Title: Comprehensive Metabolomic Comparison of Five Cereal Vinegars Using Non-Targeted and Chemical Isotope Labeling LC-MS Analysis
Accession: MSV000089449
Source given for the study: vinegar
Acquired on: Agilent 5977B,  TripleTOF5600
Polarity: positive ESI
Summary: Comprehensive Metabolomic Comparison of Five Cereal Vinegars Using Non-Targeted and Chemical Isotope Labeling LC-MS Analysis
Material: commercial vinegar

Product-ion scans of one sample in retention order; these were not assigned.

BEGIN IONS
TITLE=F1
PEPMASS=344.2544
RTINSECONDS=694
327.0761 136
270.1234 38
257.1869 84
245.1878 442
224.0749 121
221.0316 52
213.1622 454
213.1426 93
199.1813 98
188.0987 48
185.1641 956
178.0751 54
178.0612 46
141.0503 41
121.0605 76
119.0857 38
87.0986 32
86.0983 999
72.0821 932
70.0681 39
55.0566 107
END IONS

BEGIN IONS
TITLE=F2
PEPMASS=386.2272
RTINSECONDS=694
368.2047 148
362.1100 147
351.1685 72
340.1255 71
322.1162 277
252.0857 122
235.1395 59
227.0932 233
198.1093 353
197.1363 108
189.1267 557
189.1122 106
177.0974 103
170.1173 805
152.1065 404
120.0796 42
99.0440 576
86.0985 999
72.0827 522
70.0694 32
69.0724 96
57.0365 117
55.0566 115
END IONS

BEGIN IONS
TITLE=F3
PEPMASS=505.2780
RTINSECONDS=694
505.2853 285
487.2560 33
451.2095 127
392.1483 88
374.1195 86
335.1557 55
334.1663 191
279.1358 286
278.1237 99
277.1149 124
264.1476 555
263.1356 602
256.0888 72
249.1171 71
230.1639 158
229.1540 999
217.1318 66
213.1285 65
170.0961 58
166.0937 38
120.0823 146
116.0742 217
86.0992 69
70.0673 323
END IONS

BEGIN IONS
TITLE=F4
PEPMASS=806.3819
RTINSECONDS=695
806.3782 999
789.3480 22
598.3000 239
581.2707 619
553.2789 50
470.2360 192
453.2097 58
451.2302 328
434.2129 51
434.1922 75
425.2300 22
373.1890 262
356.1692 24
337.1584 21
262.1515 141
245.1287 35
227.1103 21
226.1189 470
209.0930 69
181.0949 39
120.0802 37
115.0877 36
70.0665 54
END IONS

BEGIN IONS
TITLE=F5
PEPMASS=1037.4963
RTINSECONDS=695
1037.4930 999
1034.1918 8
1019.5068 25
823.3666 197
759.3726 250
741.3526 93
731.3760 16
723.3563 21
715.3524 19
688.3356 8
670.3096 11
660.3215 9
658.3146 19
646.2882 20
628.2845 9
628.2521 9
610.2928 10
610.2680 8
587.2834 19
557.2412 9
545.2366 67
527.2286 32
474.2037 21
469.2367 8
456.1952 20
456.1761 16
378.1824 13
373.1476 14
369.1954 10
355.1384 8
345.1627 10
327.1506 15
297.1631 9
279.1364 15
242.1123 10
224.1002 9
END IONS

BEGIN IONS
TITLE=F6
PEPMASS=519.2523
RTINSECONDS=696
501.1968 199
456.1875 237
413.0859 180
387.1577 175
373.1443 171
326.9561 221
316.1150 118
299.1328 269
295.1226 229
281.0510 632
279.1328 999
279.1147 260
276.0962 147
242.1159 311
242.1021 138
224.1041 448
215.1379 33
187.1420 121
155.0753 276
142.1241 53
138.0519 52
120.0793 316
86.0940 124
70.0670 369
END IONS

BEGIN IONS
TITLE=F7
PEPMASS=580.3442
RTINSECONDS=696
580.3397 999
562.3175 25
562.2398 101
463.2833 81
463.2575 35
354.0970 30
344.2357 109
344.2165 434
334.1875 20
278.0954 36
247.1663 130
247.1482 25
242.1489 33
237.1353 210
235.1129 57
220.1158 28
220.1025 48
217.1378 47
209.1472 31
209.1379 15
185.0887 124
176.1296 14
176.1109 35
167.0754 14
166.0746 21
166.0620 83
166.0507 21
160.1310 64
157.0948 40
110.0700 70
86.1008 22
70.0676 69
END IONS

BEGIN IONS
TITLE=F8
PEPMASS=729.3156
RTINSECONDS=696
729.3072 763
711.3170 47
489.2358 220
489.2136 34
486.2694 78
485.2118 39
485.1878 54
467.2076 58
467.1828 48
466.1965 82
457.2069 38
392.1801 35
356.1493 48
338.1347 183
264.1383 79
263.1393 104
255.0854 48
245.1124 999
244.1274 106
240.1001 36
217.1329 153
209.0838 43
70.0676 117
END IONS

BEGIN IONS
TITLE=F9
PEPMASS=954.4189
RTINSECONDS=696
954.4256 926
937.4575 75
936.4022 47
789.3000 63
746.3316 84
713.3719 180
711.3930 87
711.2935 999
710.3691 70
710.3143 535
693.2838 51
683.2999 412
682.3323 133
600.3354 53
581.2676 44
564.2443 49
564.2186 61
563.2357 80
489.2409 90
488.2528 227
470.2269 55
469.2402 69
467.1752 172
466.1955 244
374.1561 55
356.1564 44
355.1707 60
342.1756 72
338.1314 141
259.0927 115
245.1147 86
244.1295 516
241.0863 52
226.1179 86
217.1326 169
209.0946 60
END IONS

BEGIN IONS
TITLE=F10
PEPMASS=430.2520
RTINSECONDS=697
317.1422 85
269.1247 708
241.1565 112
233.1505 549
233.1416 403
228.1057 72
215.1504 70
215.1307 528
198.1217 101
198.1082 405
180.0996 193
178.0735 256
170.1210 438
162.1003 122
160.0843 303
154.0830 565
152.1160 118
152.1021 237
136.0726 112
100.0743 48
99.0444 286
86.0980 999
72.0822 610
70.0669 301
END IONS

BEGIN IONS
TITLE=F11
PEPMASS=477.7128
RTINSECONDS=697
466.1906 230
452.2144 103
448.1661 82
438.1927 81
382.2197 76
373.1826 112
359.1938 174
356.1355 91
355.1833 128
355.1624 155
338.1334 338
337.1540 160
292.1409 83
258.1110 209
245.1146 798
244.1290 999
242.1566 150
241.0772 180
240.0987 202
227.0994 306
226.1260 204
226.1156 87
217.1304 220
213.0833 78
209.0883 460
198.1273 75
181.0977 267
147.0755 257
131.1198 77
130.0538 110
129.0636 164
120.0795 223
102.0568 150
86.0951 103
84.0490 191
70.0666 648
END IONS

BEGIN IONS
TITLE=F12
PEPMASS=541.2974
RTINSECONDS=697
466.2814 126
466.2608 336
438.2838 106
438.2610 53
353.1749 999
325.1886 280
325.1738 84
317.1459 30
317.1262 45
240.1012 378
227.1757 51
226.1207 114
212.1052 86
199.1820 83
199.1208 48
195.0721 35
189.1268 122
189.1153 35
187.0743 35
167.0846 54
129.0667 157
120.0827 46
86.0965 342
70.0672 70
END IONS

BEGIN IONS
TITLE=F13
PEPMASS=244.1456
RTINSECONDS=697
162.1022 999
95.0502 204
81.0729 47
END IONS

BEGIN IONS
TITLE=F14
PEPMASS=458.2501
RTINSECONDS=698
440.1695 65
412.1755 188
354.1725 233
327.2209 56
307.0796 54
261.1443 999
229.1266 234
220.0790 183
198.1093 479
187.1080 169
170.1166 161
170.1117 81
152.1064 114
150.0526 38
86.1011 272
72.0827 354
70.0664 129
END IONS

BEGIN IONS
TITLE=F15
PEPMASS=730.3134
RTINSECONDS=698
730.3074 717
712.2800 84
615.3052 104
546.1887 73
490.2374 323
489.2258 185
362.1810 60
355.1659 59
339.1425 77
338.1396 346
264.1470 68
246.1157 539
245.1124 999
227.1119 55
227.0963 47
218.1432 69
218.1196 31
217.1282 92
102.0520 32
70.0647 118
END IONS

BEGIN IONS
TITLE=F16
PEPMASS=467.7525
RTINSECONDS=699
354.1746 999
337.1586 432
244.1310 319
240.1005 49
227.0974 47
226.1169 504
217.1265 92
197.1263 165
191.0775 108
129.0690 125
115.0856 67
101.0707 47
99.0934 62
86.0958 109
84.0426 101
70.0678 301
END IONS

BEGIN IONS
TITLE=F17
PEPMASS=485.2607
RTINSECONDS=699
475.9303 169
338.2104 546
338.1970 95
322.2087 46
310.2111 45
276.2097 643
275.1122 300
268.1138 85
261.1479 999
245.1167 162
243.1355 40
225.1218 194
197.1253 217
187.1022 212
157.0896 32
149.0912 32
148.0608 471
130.0492 74
129.0682 59
120.0836 170
116.0703 56
86.0984 953
84.0462 248
72.0854 88
70.0669 205
END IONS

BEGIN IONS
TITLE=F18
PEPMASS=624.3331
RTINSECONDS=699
624.3340 321
606.3478 87
606.3110 131
606.2418 65
455.1902 76
443.2582 168
443.2320 37
424.2055 37
421.2488 36
396.2009 53
396.1798 185
383.1405 208
368.1883 213
351.1335 66
333.1614 65
331.1257 48
314.2050 110
297.1370 61
297.1126 61
293.1115 137
257.1807 43
240.1030 165
237.0912 41
229.1539 999
223.0809 53
222.0842 79
221.0872 53
215.1327 52
201.1158 69
183.1487 84
179.0862 47
173.1255 82
165.0558 91
129.0984 106
86.0978 49
70.0681 96
END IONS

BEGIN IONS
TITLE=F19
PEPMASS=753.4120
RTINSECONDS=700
753.4086 482
567.3525 36
555.2798 999
537.2483 32
369.2091 62
288.1117 36
268.1610 129
155.0823 80
END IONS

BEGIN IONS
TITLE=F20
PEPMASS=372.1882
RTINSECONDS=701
356.0751 87
356.0589 610
355.0909 44
354.1607 130
308.1292 122
282.0574 78
282.0455 116
268.0250 113
267.9984 999
267.0074 377
266.9888 151
266.0129 151
251.9687 586
250.9767 183
250.9644 73
249.9806 529
248.9897 73
225.1219 69
222.9272 69
213.1286 34
205.0136 99
178.9966 31
129.0506 52
122.0625 153
111.0491 49
84.0821 42
84.0419 106
74.0510 248
73.0469 414
END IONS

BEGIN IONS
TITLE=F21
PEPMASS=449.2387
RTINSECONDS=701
449.2379 150
431.1796 74
403.1333 166
310.0757 83
263.1413 999
246.1187 37
197.1304 66
166.0822 68
159.1087 67
136.0759 55
70.0672 201
END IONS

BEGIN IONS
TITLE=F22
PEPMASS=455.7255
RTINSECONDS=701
417.1920 513
371.1719 363
253.1306 999
235.1201 289
224.0961 376
208.0975 815
170.0787 328
156.0800 392
156.0675 353
120.0859 138
120.0788 378
86.0979 58
84.0484 115
70.0665 420
56.0524 212
END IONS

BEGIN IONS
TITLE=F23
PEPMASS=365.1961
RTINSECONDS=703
329.1715 594
311.1617 846
303.2021 532
285.1776 773
269.1599 716
267.1737 927
255.1693 557
243.1702 714
241.1635 406
239.1483 337
223.1360 391
213.1303 382
209.1214 315
195.1193 518
195.0732 305
193.1051 303
185.0935 593
183.1194 999
181.1011 998
180.0983 468
178.0782 640
173.0977 631
171.1213 342
169.0995 822
168.0910 339
166.0860 618
157.1032 872
155.0881 866
152.0561 430
143.0830 626
142.0749 442
141.0711 725
129.0686 719
128.0618 370
119.0881 333
70.0667 381
END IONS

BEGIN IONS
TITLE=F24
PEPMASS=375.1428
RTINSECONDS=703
327.1182 904
309.1134 163
297.1207 110
295.0882 110
285.1118 999
277.0834 107
270.0819 95
269.0766 115
267.0980 288
265.0898 57
255.0665 92
253.0851 472
252.0783 117
238.0659 143
235.0845 137
225.0932 192
224.0835 67
223.0769 115
221.0596 303
210.0670 236
207.0757 106
203.0708 367
197.0902 85
193.0638 66
191.0761 115
182.0724 108
181.0603 99
167.0793 58
165.0698 189
163.0775 69
161.0585 448
153.0688 95
152.0639 63
149.0570 70
146.0345 70
137.0605 213
END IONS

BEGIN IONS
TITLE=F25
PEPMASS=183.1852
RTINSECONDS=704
183.1862 999
141.0663 61
140.0498 182
125.1058 72
115.0571 220
100.9364 206
97.9694 329
96.9342 25
83.0591 47
82.0608 70
77.0414 314
72.9358 66
56.9446 470
55.9375 268
55.0614 57
55.0544 114
50.0176 72
END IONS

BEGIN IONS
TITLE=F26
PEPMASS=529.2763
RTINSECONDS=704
529.2747 435
484.2728 167
455.2291 108
319.1758 45
319.1602 91
183.1105 34
172.1072 999
155.0809 118
144.1051 68
127.0847 57
120.0780 395
72.0813 32
70.0659 201
END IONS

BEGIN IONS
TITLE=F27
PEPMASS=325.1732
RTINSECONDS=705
325.1703 999
279.1304 39
261.0906 25
253.1490 17
226.1040 439
212.0948 84
205.0934 30
168.0739 20
72.0825 13
71.0528 18
70.0663 15
END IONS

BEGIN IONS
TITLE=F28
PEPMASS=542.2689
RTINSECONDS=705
524.3096 31
453.2140 135
427.2048 49
334.1725 183
299.1562 64
286.1753 999
245.1239 37
229.1559 87
187.1067 172
183.1497 36
155.0799 123
130.0847 120
120.0801 72
86.0978 68
70.0667 171
END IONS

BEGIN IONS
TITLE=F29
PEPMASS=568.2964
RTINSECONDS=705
568.2911 232
504.2567 32
360.2005 44
245.1139 999
213.1226 191
116.0712 38
70.0672 194
END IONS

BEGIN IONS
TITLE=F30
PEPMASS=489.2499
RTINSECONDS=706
468.2370 489
355.1573 142
280.1656 504
239.0837 116
233.0914 575
218.0471 334
217.1453 999
203.1034 805
203.0737 322
185.0588 102
183.1061 153
170.0676 196
137.0572 353
84.0510 276
72.0824 192
70.0668 533
END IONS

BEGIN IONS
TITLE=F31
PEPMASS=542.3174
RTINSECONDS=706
524.2486 178
395.1850 47
334.1766 229
303.0889 31
299.1644 114
286.1755 999
268.1508 98
245.1222 51
244.1323 47
229.1623 59
209.0939 91
189.1230 57
187.1060 466
181.0969 72
162.0985 30
155.0798 134
143.1186 64
130.0886 133
127.0868 81
120.0848 43
120.0747 39
70.0678 233
END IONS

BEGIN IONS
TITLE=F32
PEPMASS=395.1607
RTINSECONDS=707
395.1645 999
377.1454 111
349.1647 76
349.1457 39
337.1185 120
333.1151 17
324.1356 21
320.1245 17
319.1375 17
317.1320 29
315.1046 33
309.1197 16
305.1233 29
305.0860 20
304.1303 20
301.1106 16
293.0866 24
291.1021 20
289.1334 28
289.0962 40
287.1104 32
281.1359 24
276.1332 35
275.1175 54
275.0882 16
273.1101 77
264.1012 38
262.1024 21
262.0960 19
261.0962 34
249.0983 41
235.0865 18
218.0803 16
207.0879 27
163.0900 27
120.0772 15
END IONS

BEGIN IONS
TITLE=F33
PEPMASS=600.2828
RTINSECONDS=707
600.2747 588
582.2612 134
555.2684 42
485.2392 48
485.2120 277
484.2151 132
476.1444 39
457.2451 123
456.2259 57
394.1701 35
361.1973 999
360.1931 558
342.1805 49
342.1600 33
338.1628 65
338.1449 86
337.1545 122
310.1569 43
309.1532 47
264.1479 122
264.1354 100
263.1391 258
246.1284 118
245.1317 121
241.1100 69
240.1079 34
240.0904 113
235.1231 82
218.1370 300
217.1345 409
215.1340 49
213.1094 45
187.1447 274
86.0988 33
84.0467 55
70.0674 206
END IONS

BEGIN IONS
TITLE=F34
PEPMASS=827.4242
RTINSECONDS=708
827.4357 544
809.4185 999
809.3587 53
791.3859 181
696.3321 289
696.3010 155
678.3320 98
678.3105 98
668.3426 152
634.2684 54
595.2874 294
588.3607 52
588.3167 78
582.2433 84
554.2646 50
538.2366 205
475.2475 105
440.2126 67
422.1949 66
410.2076 103
356.2092 66
356.1647 50
353.1820 206
349.1854 60
344.1547 50
337.1500 49
327.1727 48
325.1766 72
309.1221 56
299.1714 153
244.1213 50
240.1028 58
188.1438 114
186.0844 55
86.0988 57
70.0697 49
END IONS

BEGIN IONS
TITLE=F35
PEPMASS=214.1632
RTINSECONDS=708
186.1673 148
168.0754 281
150.0536 266
141.1472 999
90.9082 207
87.0973 152
86.0940 352
73.0859 232
56.0639 122
55.0436 40
END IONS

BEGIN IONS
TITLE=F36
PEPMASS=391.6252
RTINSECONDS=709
377.0631 109
373.1808 54
360.0532 47
346.0371 47
345.1490 35
312.0189 44
296.1065 43
294.9986 113
294.0266 54
294.0080 70
284.0316 42
271.0492 51
267.0001 102
266.0229 51
266.0166 41
263.1446 30
240.0416 39
238.0252 77
237.0228 39
231.1134 38
223.0157 37
220.9987 93
217.1320 51
191.0786 35
186.0999 43
167.0293 36
154.9866 93
149.0225 999
121.0275 45
120.0801 151
116.0749 67
84.0519 32
84.0438 43
70.0685 78
END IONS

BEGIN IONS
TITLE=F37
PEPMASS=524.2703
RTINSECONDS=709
506.2870 152
506.2600 65
464.1525 83
450.2029 41
411.1292 39
409.2033 641
409.1429 78
391.1899 143
381.2154 999
363.1998 338
326.2054 70
296.1187 480
295.1844 66
268.1216 150
229.1620 44
213.1227 169
209.0909 327
207.0951 55
201.1292 68
185.0914 39
181.0907 104
173.1315 430
155.1142 84
127.1204 33
120.0814 42
86.0980 183
70.0676 125
60.0444 52
END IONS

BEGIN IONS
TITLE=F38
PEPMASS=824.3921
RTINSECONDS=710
824.3962 448
778.2303 34
709.3310 999
692.2968 43
681.3313 325
664.3059 76
585.3003 44
562.2640 163
465.2041 517
448.1873 51
437.2137 54
360.1924 121
354.1722 173
337.1505 246
292.1271 63
257.1308 60
245.1277 73
240.0987 57
239.1137 41
217.1341 114
209.0953 59
181.0940 42
129.0656 34
END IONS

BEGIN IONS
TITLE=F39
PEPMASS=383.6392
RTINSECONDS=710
379.1083 253
375.1162 138
375.0934 113
368.1317 100
362.1002 136
361.0822 99
333.1245 439
310.1148 91
296.0580 168
290.1143 155
279.0297 119
278.0446 347
269.0483 149
267.1050 85
265.0578 137
251.0351 247
248.0674 123
247.0435 92
247.0321 122
237.0706 100
223.0489 116
221.0557 212
219.0440 125
205.0237 102
188.0428 107
151.0136 80
140.0045 192
138.0263 183
136.9975 91
136.0037 121
121.9920 129
120.0808 999
103.0536 138
84.0457 172
77.0402 120
70.0664 211
END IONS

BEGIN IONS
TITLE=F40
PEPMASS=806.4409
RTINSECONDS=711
806.4354 879
767.2634 92
750.3007 61
728.2986 120
660.2511 57
648.2829 85
567.3497 278
567.3268 79
563.3521 158
563.3254 315
563.3005 277
535.3395 77
450.2386 917
422.2421 503
372.2019 341
372.1798 408
360.2152 63
357.2199 95
357.1976 63
355.1707 31
355.1561 42
340.0592 41
337.1501 184
263.1451 117
244.1251 999
240.1013 129
227.1071 50
226.1182 67
211.1461 89
211.1366 32
198.1134 47
183.1536 150
183.1441 150
147.0807 40
147.0713 40
70.0641 93
END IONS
